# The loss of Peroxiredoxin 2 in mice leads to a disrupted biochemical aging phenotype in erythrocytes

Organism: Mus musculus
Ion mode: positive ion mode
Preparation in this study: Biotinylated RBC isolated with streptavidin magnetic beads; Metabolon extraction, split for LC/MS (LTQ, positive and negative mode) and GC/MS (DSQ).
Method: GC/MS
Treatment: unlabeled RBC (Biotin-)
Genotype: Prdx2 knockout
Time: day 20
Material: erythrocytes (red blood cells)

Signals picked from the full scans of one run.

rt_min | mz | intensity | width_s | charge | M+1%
3.67 | 100.0 | 2.7e5 | 1 | - | -
3.67 | 128.8 | 2.7e5 | 1 | - | -
3.67 | 157.3 | 2.4e5 | 1 | - | -
3.67 | 102.1 | 1.2e5 | 2 | - | -
3.67 | 101.2 | 9.0e4 | 3 | - | -
3.67 | 156.1 | 7.3e4 | 2 | - | -
3.67 | 128.3 | 1.9e5 | 1 | - | -
3.67 | 53.1 | 9.2e4 | 2 | - | -
3.67 | 60.0 | 8.7e4 | 1 | - | -
3.67 | 127.5 | 6.4e4 | 1 | - | -
3.69 | 95.9 | 1.3e5 | 2 | - | -
3.69 | 187.8 | 2.1e5 | 3 | - | -
3.69 | 206.4 | 2.0e5 | 3 | - | -
3.69 | 124.7 | 1.5e5 | 2 | - | -
3.69 | 84.1 | 8.5e4 | 2 | - | -
3.69 | 251.0 | 3.2e5 | 1 | - | -
3.69 | 205.1 | 3.0e5 | 3 | - | -
3.69 | 206.0 | 2.9e5 | 1 | - | -
3.69 | 278.0 | 2.3e5 | 1 | - | -
3.69 | 190.1 | 2.2e5 | 2 | - | -
3.69 | 248.2 | 2.1e5 | 1 | - | -
3.69 | 125.2 | 1.9e5 | 2 | - | -
3.69 | 277.1 | 1.7e5 | 1 | - | -
3.69 | 119.1 | 1.7e5 | 2 | - | -
3.69 | 220.8 | 1.7e5 | 1 | - | -
3.69 | 177.0 | 1.6e5 | 2 | - | -
3.69 | 203.1 | 1.6e5 | 1 | - | -
3.69 | 235.0 | 1.6e5 | 1 | - | -
3.69 | 146.2 | 1.5e5 | 3 | - | -
3.69 | 96.2 | 1.5e5 | 2 | - | -
3.69 | 252.1 | 1.5e5 | 1 | - | -
3.69 | 103.0 | 1.4e5 | 2 | - | -
3.69 | 179.1 | 1.1e5 | 1 | - | -
3.69 | 104.0 | 1.0e5 | 2 | - | -
3.69 | 112.2 | 1.0e5 | 2 | - | -
3.69 | 204.1 | 1.0e5 | 1 | - | -
3.69 | 269.1 | 1.0e5 | 1 | - | -
3.69 | 134.7 | 9.5e4 | 1 | - | -
3.69 | 263.7 | 9.4e4 | 1 | - | -
3.69 | 165.1 | 9.2e4 | 1 | - | -
3.69 | 178.1 | 8.8e4 | 1 | - | -
3.69 | 163.2 | 8.4e4 | 2 | - | -
3.69 | 110.2 | 8.3e4 | 1 | - | -
3.69 | 121.0 | 7.1e4 | 2 | - | -
3.69 | 118.2 | 6.8e4 | 2 | - | -
3.70 | 120.0 | 2.0e5 | 3 | - | -
3.70 | 105.1 | 1.6e5 | 2 | - | -
3.70 | 117.3 | 8.9e4 | 1 | - | -
3.71 | 116.9 | 1.1e5 | 2 | - | -
3.71 | 189.1 | 2.3e5 | 2 | - | -
3.71 | 262.2 | 1.6e5 | 1 | - | -
3.72 | 219.9 | 2.5e5 | 1 | - | -
3.72 | 175.1 | 1.9e5 | 1 | - | -
3.72 | 219.3 | 1.2e5 | 1 | - | -
3.72 | 176.0 | 1.1e5 | 1 | - | -
3.72 | 83.3 | 1.0e5 | 3 | - | -
3.72 | 67.2 | 6.7e4 | 2 | - | -
3.74 | 66.1 | 7.8e4 | 2 | - | -
3.74 | 134.1 | 7.3e4 | 1 | - | -
3.74 | 85.7 | 6.7e4 | 3 | - | -
3.75 | 132.6 | 7.7e4 | 2 | - | -
3.75 | 265.2 | 7.8e4 | 2 | - | -
3.77 | 105.1 | 1.1e5 | 2 | - | -
3.77 | 187.3 | 7.6e4 | 6 | - | -
3.77 | 57.2 | 7.4e4 | 2 | - | -
3.78 | 170.0 | 9.4e4 | 2 | - | -
3.79 | 120.5 | 8.7e4 | 1 | - | -
3.81 | 68.4 | 6.5e4 | 2 | - | -
3.83 | 96.1 | 1.2e5 | 2 | - | -
3.83 | 116.2 | 1.1e5 | 1 | - | -
3.83 | 158.1 | 1.1e5 | 1 | 1 | 14
3.83 | 131.1 | 1.0e5 | 1 | - | -
3.83 | 169.9 | 6.8e4 | 3 | - | -
3.83 | 145.3 | 6.8e4 | 4 | - | -
3.84 | 148.2 | 1.4e5 | 2 | - | -
3.84 | 117.4 | 7.3e4 | 1 | - | -
3.85 | 209.1 | 1.1e5 | 3 | - | -
3.85 | 116.9 | 1.0e5 | 1 | - | -
3.85 | 170.2 | 1.0e5 | 1 | - | -
3.86 | 156.1 | 9.0e4 | 1 | - | -
3.86 | 142.2 | 1.2e5 | 1 | - | -
3.87 | 85.1 | 3.5e5 | 1 | - | -
3.87 | 183.2 | 3.1e5 | 1 | - | -
3.87 | 198.2 | 1.5e5 | 1 | - | -
3.87 | 280.7 | 1.5e5 | 3 | - | -
3.87 | 84.0 | 1.2e5 | 2 | - | -
3.88 | 57.1 | 3.5e5 | 1 | - | -
3.88 | 70.1 | 2.5e5 | 2 | - | -
3.88 | 78.0 | 2.1e5 | 2 | - | -
3.88 | 125.5 | 1.9e5 | 2 | - | -
3.88 | 114.3 | 1.7e5 | 2 | - | -
3.88 | 169.1 | 1.6e5 | 1 | - | -
3.88 | 71.1 | 1.6e5 | 4 | - | -
3.88 | 54.1 | 1.2e5 | 2 | - | -
3.88 | 55.2 | 1.2e5 | 2 | - | -
3.88 | 206.2 | 1.1e5 | 6 | - | -
3.88 | 249.1 | 6.9e4 | 1 | - | -
3.89 | 71.6 | 3.0e5 | 2 | - | -
3.89 | 66.1 | 7.0e4 | 2 | - | -
3.89 | 96.1 | 1.1e5 | 4 | - | -
3.90 | 282.2 | 1.3e5 | 3 | - | -
3.90 | 146.3 | 8.5e4 | 3 | - | -
3.90 | 283.1 | 8.2e4 | 2 | - | -
3.90 | 79.1 | 6.9e4 | 2 | - | -
3.90 | 103.1 | 6.6e4 | 2 | - | -
3.90 | 169.6 | 6.6e4 | 1 | - | -
3.90 | 120.1 | 3.2e5 | 1 | - | -
3.90 | 105.0 | 2.8e5 | 1 | - | -
3.90 | 189.1 | 1.2e5 | 1 | - | -
3.90 | 280.5 | 8.8e4 | 1 | - | -
3.90 | 105.7 | 7.2e4 | 1 | - | -
3.91 | 95.8 | 1.0e5 | 4 | - | -
3.91 | 121.1 | 7.5e4 | 1 | - | -
3.91 | 91.1 | 6.8e4 | 1 | - | -
3.91 | 118.9 | 6.9e4 | 1 | - | -
3.94 | 149.1 | 7.5e4 | 5 | - | -
3.94 | 190.6 | 7.4e4 | 2 | - | -
3.94 | 85.6 | 6.5e4 | 2 | - | -
3.95 | 187.6 | 9.1e4 | 4 | - | -
3.95 | 157.1 | 3.4e5 | 1 | 1 | 18
3.95 | 61.1 | 6.5e4 | 1 | - | -
3.96 | 55.1 | 1.0e5 | 2 | - | -
3.96 | 130.1 | 7.1e4 | 1 | - | -
3.96 | 66.1 | 6.6e4 | 3 | - | -
3.99 | 205.5 | 7.6e4 | 3 | - | -
4.01 | 206.3 | 1.2e5 | 1 | - | -
4.03 | 120.2 | 9.4e4 | 1 | - | -
4.04 | 128.9 | 6.8e4 | 2 | - | -
4.05 | 248.2 | 2.0e5 | 1 | - | -
4.05 | 132.8 | 1.0e5 | 1 | - | -
4.06 | 249.1 | 6.4e4 | 2 | - | -
4.07 | 170.0 | 9.5e4 | 3 | - | -
4.07 | 99.5 | 1.1e5 | 2 | - | -
4.07 | 116.7 | 1.4e5 | 2 | - | -
4.07 | 105.1 | 1.3e5 | 2 | - | -
4.07 | 193.1 | 1.1e5 | 4 | - | -
4.07 | 194.2 | 7.7e4 | 2 | - | -
4.07 | 282.1 | 7.0e4 | 2 | - | -
4.07 | 113.0 | 6.6e4 | 1 | - | -
4.08 | 117.1 | 3.6e5 | 2 | - | -
4.08 | 173.3 | 3.4e5 | 1 | - | -
4.08 | 224.1 | 2.9e5 | 1 | - | -
4.08 | 265.2 | 2.6e5 | 1 | - | -
4.08 | 261.3 | 2.5e5 | 1 | - | -
4.08 | 135.1 | 2.4e5 | 1 | 1 | 19
4.08 | 316.2 | 2.4e5 | 1 | 1 | 31
4.08 | 71.0 | 2.2e5 | 1 | - | -
4.08 | 115.1 | 2.2e5 | 1 | - | -
4.08 | 144.9 | 2.0e5 | 2 | - | -
4.08 | 178.1 | 1.9e5 | 1 | - | -
4.08 | 57.1 | 1.8e5 | 1 | - | -
4.08 | 70.0 | 1.8e5 | 1 | - | -
4.08 | 58.1 | 1.7e5 | 2 | - | -
4.08 | 137.0 | 1.6e5 | 1 | - | -
4.08 | 103.1 | 1.6e5 | 1 | - | -
4.08 | 143.9 | 1.5e5 | 1 | - | -
4.08 | 86.1 | 1.3e5 | 3 | - | -
4.08 | 205.1 | 1.2e5 | 2 | - | -
4.08 | 119.1 | 1.1e5 | 1 | - | -
4.08 | 129.3 | 1.1e5 | 1 | - | -
4.08 | 143.0 | 1.0e5 | 2 | - | -
4.08 | 190.1 | 9.7e4 | 4 | - | -
4.08 | 196.1 | 9.2e4 | 1 | - | -
4.08 | 177.1 | 8.6e4 | 1 | - | -
4.08 | 118.0 | 8.6e4 | 2 | - | -
4.08 | 130.0 | 8.6e4 | 2 | - | -
4.08 | 61.1 | 8.4e4 | 1 | - | -
4.08 | 225.2 | 8.1e4 | 1 | - | -
4.08 | 258.7 | 6.8e4 | 1 | - | -
4.08 | 144.5 | 3.1e5 | 1 | - | -
4.08 | 189.1 | 1.8e5 | 1 | - | -
4.08 | 134.1 | 1.4e5 | 1 | - | -
4.08 | 66.1 | 1.4e5 | 1 | - | -
4.08 | 206.5 | 1.4e5 | 2 | - | -
4.08 | 99.0 | 1.3e5 | 2 | - | -
4.08 | 121.1 | 1.2e5 | 1 | - | -
4.08 | 172.1 | 1.1e5 | 1 | - | -
4.08 | 116.1 | 9.9e4 | 1 | - | -
4.08 | 85.0 | 9.5e4 | 1 | - | -
4.08 | 63.1 | 7.7e4 | 1 | - | -
4.08 | 118.2 | 7.4e4 | 2 | - | -
4.08 | 114.0 | 7.0e4 | 1 | - | -
4.08 | 50.9 | 6.7e4 | 4 | - | -
4.09 | 102.8 | 9.9e4 | 1 | - | -
4.09 | 76.1 | 1.9e5 | 3 | - | -
4.09 | 96.2 | 1.0e5 | 2 | - | -
4.10 | 95.2 | 8.4e4 | 1 | - | -
4.11 | 56.1 | 1.6e5 | 2 | - | -
4.11 | 110.1 | 1.4e5 | 2 | 1 | 12
4.11 | 81.1 | 7.6e4 | 2 | - | -
4.11 | 53.1 | 7.3e4 | 1 | - | -
4.11 | 125.2 | 1.7e5 | 1 | - | -
4.11 | 102.1 | 1.6e5 | 1 | - | -
4.11 | 55.1 | 1.0e5 | 1 | - | -
4.12 | 191.6 | 9.0e4 | 1 | - | -
4.14 | 115.1 | 7.7e4 | 2 | - | -
4.14 | 85.1 | 7.2e4 | 2 | - | -
4.14 | 105.1 | 8.5e4 | 1 | - | -
4.15 | 205.6 | 7.5e4 | 2 | - | -
4.15 | 145.6 | 7.1e4 | 1 | - | -
4.15 | 206.4 | 3.4e5 | 1 | - | -
4.15 | 209.2 | 1.3e5 | 1 | - | -
4.15 | 295.3 | 1.2e5 | 2 | - | -
4.15 | 145.9 | 7.9e4 | 3 | - | -
4.16 | 131.3 | 6.5e4 | 2 | - | -
4.17 | 187.6 | 6.9e4 | 2 | - | -
4.18 | 133.2 | 8.2e4 | 4 | - | -
4.18 | 206.3 | 1.4e5 | 3 | - | -
4.18 | 132.6 | 9.2e4 | 2 | - | -
4.19 | 318.1 | 2.0e5 | 1 | 1 | 21
4.19 | 225.1 | 1.4e5 | 1 | - | -
4.21 | 115.2 | 9.2e4 | 2 | - | -
4.22 | 85.3 | 1.8e5 | 1 | - | -
4.22 | 58.1 | 1.7e5 | 2 | - | -
4.22 | 56.1 | 1.1e5 | 2 | - | -
4.22 | 59.1 | 1.1e5 | 2 | - | -
4.22 | 131.1 | 1.0e5 | 2 | - | -
4.22 | 57.1 | 8.7e4 | 1 | - | -
4.22 | 229.1 | 8.0e4 | 1 | - | -
4.22 | 174.1 | 7.4e4 | 1 | - | -
4.22 | 100.1 | 1.1e5 | 2 | - | -
4.22 | 190.9 | 8.9e4 | 3 | - | -
4.23 | 173.1 | 6.6e4 | 3 | - | -
4.23 | 145.8 | 7.2e4 | 3 | - | -
4.24 | 172.2 | 1.7e5 | 1 | - | -
4.24 | 170.1 | 1.1e5 | 4 | - | -
4.24 | 55.1 | 6.8e4 | 3 | - | -
4.24 | 187.3 | 9.1e4 | 1 | - | -
4.24 | 117.1 | 1.1e5 | 1 | 1 | 13
4.25 | 84.0 | 9.5e4 | 3 | - | -
4.25 | 282.2 | 6.7e4 | 3 | - | -
4.27 | 133.2 | 8.1e4 | 1 | - | -
4.27 | 146.8 | 3.1e5 | 2 | - | -
4.29 | 84.2 | 1.1e5 | 2 | - | -
4.30 | 57.1 | 2.5e5 | 1 | - | -
4.30 | 116.1 | 9.9e4 | 1 | - | -
4.31 | 71.3 | 9.9e4 | 2 | - | -
4.31 | 205.4 | 6.7e4 | 3 | - | -
4.31 | 295.1 | 1.3e5 | 1 | - | -
4.31 | 206.1 | 1.0e5 | 5 | - | -
4.32 | 83.8 | 7.0e4 | 2 | - | -
4.32 | 98.0 | 7.2e4 | 2 | - | -
4.34 | 70.1 | 2.6e5 | 3 | - | -
4.34 | 99.9 | 2.1e5 | 2 | - | -
4.34 | 56.1 | 2.0e5 | 3 | - | -
4.34 | 151.1 | 1.3e5 | 3 | - | -
4.34 | 86.1 | 1.0e5 | 3 | - | -
4.34 | 172.3 | 9.6e4 | 2 | - | -
4.35 | 87.3 | 1.8e5 | 2 | - | -
4.35 | 187.7 | 1.6e5 | 3 | - | -
4.36 | 129.0 | 3.6e5 | 2 | - | -
4.36 | 69.0 | 1.7e5 | 5 | - | -
4.36 | 67.4 | 1.6e5 | 2 | - | -
4.36 | 194.1 | 1.6e5 | 1 | - | -
4.36 | 203.1 | 1.5e5 | 1 | - | -
4.36 | 53.0 | 1.4e5 | 1 | - | -
4.36 | 143.2 | 9.2e4 | 1 | - | -
4.36 | 217.2 | 6.8e4 | 1 | - | -
4.36 | 52.0 | 3.5e5 | 1 | - | -
4.36 | 88.8 | 3.4e5 | 1 | - | -
4.36 | 102.1 | 3.0e5 | 1 | - | -
4.36 | 175.1 | 2.8e5 | 1 | - | -
4.36 | 65.3 | 2.6e5 | 1 | - | -
4.36 | 103.1 | 2.6e5 | 1 | 1 | 10
4.36 | 60.1 | 2.4e5 | 1 | - | -
4.36 | 114.2 | 2.3e5 | 1 | - | -
4.36 | 144.1 | 1.7e5 | 2 | - | -
4.36 | 105.0 | 1.2e5 | 1 | - | -
4.36 | 51.0 | 1.1e5 | 1 | - | -
4.36 | 113.1 | 1.0e5 | 1 | - | -
4.36 | 54.2 | 7.6e4 | 1 | - | -
4.37 | 187.0 | 8.2e4 | 1 | - | -
4.38 | 68.4 | 6.4e4 | 2 | - | -
4.40 | 131.3 | 7.7e4 | 1 | - | -
4.40 | 99.7 | 6.4e4 | 2 | - | -
4.41 | 68.8 | 7.2e4 | 2 | - | -
4.42 | 133.0 | 1.6e5 | 3 | - | -
4.42 | 220.2 | 1.7e5 | 1 | - | -
4.42 | 103.0 | 1.7e5 | 1 | - | -
4.43 | 205.0 | 8.5e4 | 2 | - | -
4.43 | 219.6 | 7.6e4 | 1 | - | -
4.44 | 206.1 | 9.4e4 | 4 | - | -
4.44 | 96.1 | 8.9e4 | 4 | - | -
4.46 | 209.1 | 1.0e5 | 2 | - | -
4.46 | 130.7 | 8.9e4 | 1 | - | -
4.46 | 272.1 | 2.7e5 | 1 | - | -
4.46 | 193.1 | 1.4e5 | 2 | - | -
4.46 | 56.1 | 1.3e5 | 2 | - | -
4.46 | 78.0 | 1.1e5 | 1 | - | -
4.46 | 144.2 | 9.4e4 | 1 | - | -
4.46 | 131.1 | 9.3e4 | 2 | - | -
4.46 | 194.2 | 8.5e4 | 1 | - | -
4.46 | 189.2 | 8.3e4 | 2 | - | -
4.46 | 58.2 | 7.6e4 | 2 | - | -
4.47 | 225.1 | 2.4e5 | 1 | 1 | 27
4.47 | 318.1 | 2.1e5 | 2 | 1 | 27
4.47 | 148.1 | 2.0e5 | 2 | - | -
4.47 | 71.3 | 1.7e5 | 2 | - | -
4.47 | 58.9 | 1.1e5 | 2 | - | -
4.47 | 280.9 | 1.1e5 | 2 | - | -
4.47 | 242.2 | 1.0e5 | 2 | - | -
4.47 | 149.1 | 9.8e4 | 2 | - | -
4.47 | 190.4 | 8.3e4 | 3 | - | -
4.47 | 170.1 | 8.2e4 | 8 | - | -
4.47 | 191.4 | 1.1e5 | 2 | - | -
4.47 | 151.2 | 1.0e5 | 2 | - | -
4.47 | 100.1 | 9.8e4 | 2 | - | -
4.47 | 55.0 | 9.7e4 | 1 | - | -
4.47 | 149.3 | 9.5e4 | 1 | - | -
4.49 | 84.0 | 7.0e4 | 4 | - | -
4.49 | 102.1 | 1.5e5 | 1 | - | -
4.49 | 68.5 | 9.2e4 | 2 | - | -
4.49 | 86.2 | 7.7e4 | 2 | - | -
4.49 | 132.1 | 7.1e4 | 4 | - | -
4.50 | 160.1 | 3.5e5 | 1 | - | -
4.50 | 95.7 | 7.3e4 | 5 | - | -
4.50 | 72.0 | 2.0e5 | 2 | - | -
4.50 | 160.9 | 8.5e4 | 2 | - | -
4.50 | 116.0 | 6.6e4 | 2 | - | -
4.51 | 118.1 | 9.3e4 | 2 | - | -
4.51 | 177.0 | 6.8e4 | 1 | - | -
4.52 | 193.2 | 1.4e5 | 1 | - | -
4.52 | 93.0 | 7.5e4 | 1 | - | -
4.53 | 146.5 | 2.0e5 | 2 | - | -
4.53 | 58.3 | 1.1e5 | 1 | - | -
4.53 | 76.6 | 1.5e5 | 4 | - | -
4.55 | 96.1 | 7.0e4 | 1 | - | -
4.55 | 282.2 | 6.6e4 | 3 | - | -
4.59 | 120.0 | 9.7e4 | 1 | - | -
4.59 | 283.2 | 7.7e4 | 1 | - | -
4.59 | 100.0 | 7.6e4 | 6 | - | -
4.59 | 86.1 | 7.8e4 | 2 | - | -
4.59 | 206.1 | 7.5e4 | 2 | - | -
4.60 | 146.4 | 3.3e5 | 2 | - | -
4.60 | 145.5 | 8.4e4 | 3 | - | -
4.61 | 131.1 | 8.8e4 | 3 | - | -
4.61 | 189.0 | 8.0e4 | 2 | - | -
4.61 | 132.3 | 8.0e4 | 2 | - | -
4.61 | 66.1 | 2.5e5 | 1 | - | -
4.61 | 145.9 | 2.2e5 | 2 | - | -
4.61 | 133.1 | 1.4e5 | 2 | - | -
4.61 | 59.1 | 1.3e5 | 3 | - | -
4.61 | 70.1 | 9.0e4 | 1 | - | -
4.61 | 130.6 | 8.4e4 | 2 | - | -
4.61 | 87.1 | 6.9e4 | 2 | - | -
4.61 | 67.0 | 6.5e4 | 2 | - | -
4.61 | 71.8 | 2.5e5 | 2 | - | -
4.61 | 151.2 | 6.7e4 | 1 | - | -
4.62 | 189.3 | 9.1e4 | 3 | - | -
4.64 | 187.7 | 9.1e4 | 2 | - | -
4.64 | 190.2 | 6.8e4 | 4 | - | -
4.64 | 163.1 | 1.4e5 | 1 | - | -
4.66 | 206.3 | 8.1e4 | 6 | - | -
4.66 | 131.1 | 7.6e4 | 4 | - | -
4.67 | 282.2 | 6.5e4 | 1 | - | -
4.68 | 208.1 | 1.4e5 | 17 | - | -
4.69 | 101.1 | 2.7e5 | 2 | - | -
4.69 | 141.2 | 1.2e5 | 1 | - | -
4.69 | 103.1 | 9.7e4 | 1 | - | -
4.69 | 61.0 | 9.3e4 | 1 | - | -
4.69 | 149.1 | 8.7e4 | 3 | - | -
4.69 | 88.3 | 7.3e4 | 2 | - | -
4.69 | 56.1 | 3.6e5 | 1 | - | -
4.69 | 203.3 | 3.5e5 | 1 | 1 | 15
4.69 | 59.1 | 3.5e5 | 1 | - | -
4.69 | 71.1 | 1.7e5 | 1 | - | -
4.71 | 190.5 | 7.3e4 | 1 | - | -
4.71 | 282.0 | 6.6e4 | 1 | - | -
4.72 | 99.1 | 2.5e5 | 2 | - | -
4.72 | 83.1 | 2.2e5 | 1 | - | -
4.72 | 270.1 | 2.0e5 | 1 | - | -
4.72 | 107.1 | 1.3e5 | 1 | - | -
4.72 | 269.1 | 9.8e4 | 1 | - | -
4.72 | 61.1 | 9.6e4 | 3 | - | -
4.72 | 101.2 | 8.9e4 | 3 | - | -
4.73 | 113.1 | 3.6e5 | 1 | - | -
4.73 | 63.1 | 2.7e5 | 1 | - | -
4.73 | 196.3 | 2.5e5 | 1 | - | -
4.73 | 195.3 | 2.3e5 | 2 | - | -
4.73 | 81.0 | 2.1e5 | 1 | 1 | 13
4.73 | 97.0 | 1.4e5 | 2 | - | -
4.73 | 50.5 | 1.3e5 | 1 | - | -
4.73 | 104.2 | 1.1e5 | 2 | - | -
4.73 | 90.1 | 1.1e5 | 1 | - | -
4.73 | 270.5 | 1.0e5 | 2 | - | -
4.73 | 98.1 | 8.3e4 | 1 | - | -
4.73 | 129.1 | 7.7e4 | 3 | - | -
4.73 | 62.0 | 7.7e4 | 1 | - | -
4.73 | 169.2 | 7.2e4 | 2 | - | -
4.73 | 54.2 | 1.8e5 | 2 | - | -
4.73 | 104.0 | 1.3e5 | 2 | - | -
4.73 | 68.1 | 1.2e5 | 1 | - | -
4.73 | 53.1 | 1.1e5 | 2 | - | -
4.74 | 91.1 | 9.6e4 | 1 | - | -
4.74 | 89.0 | 8.8e4 | 2 | - | -
4.74 | 93.1 | 7.6e4 | 1 | - | -
4.74 | 114.2 | 2.6e5 | 2 | - | -
4.74 | 113.7 | 1.3e5 | 2 | - | -
4.74 | 101.8 | 1.1e5 | 1 | - | -
4.75 | 103.0 | 3.2e5 | 1 | - | -
